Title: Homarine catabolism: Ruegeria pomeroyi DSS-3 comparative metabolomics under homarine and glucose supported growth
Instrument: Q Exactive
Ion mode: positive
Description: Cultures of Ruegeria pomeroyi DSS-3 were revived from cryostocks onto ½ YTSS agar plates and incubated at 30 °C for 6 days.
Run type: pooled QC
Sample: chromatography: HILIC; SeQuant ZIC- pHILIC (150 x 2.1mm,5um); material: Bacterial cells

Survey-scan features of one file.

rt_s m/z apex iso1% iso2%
1197 122.0065 2.1e5 - -
1199 101.0714 1.7e5 - -
1203 92.0375 1.8e5 - -
1205 60.0582 3.1e5 - -
1225 104.0710 3.0e5 - -
1226 118.0654 5.1e5 - -
1227 175.1190 5.8e5 - -
1230 185.1273 2.8e6 - -
1232 60.0582 2.9e5 - -
1233 118.0654 4.8e5 - -
1250 60.0582 3.0e5 - -
1258 101.0714 1.8e5 - -
1260 118.0654 4.3e5 - -
1283 60.0582 3.1e5 - -
1294 60.0582 2.7e5 - -
1297 255.0976 2.9e5 15 -
1298 118.0654 4.6e5 - -
1298 123.0555 2.6e5 - -
1316 118.0654 4.4e5 - -
1324 118.0654 4.5e5 - -
1333 118.0654 4.5e5 - -
1339 60.0645 1.1e6 - -
1339 101.0714 3.2e5 4 -
1339 87.0923 3.1e5 - -
1339 179.0353 2.1e5 - -
1339 73.0767 1.8e5 - -
1344 118.0654 4.1e5 - -
1348 118.0654 4.6e5 - -
1350 60.0582 2.4e5 - -
1360 60.0582 2.3e5 - -
1366 118.0654 5.0e5 - -
1366 122.0065 2.7e5 - -
1367 104.0710 3.0e5 - -
1376 118.0654 5.3e5 - -
1386 139.0179 2.1e6 - -
1386 122.0065 2.5e5 - -
1387 164.0669 5.8e6 3 15
1387 197.0085 4.2e5 - -
1390 181.0309 3.9e5 - -
1391 124.0413 6.7e5 8 -
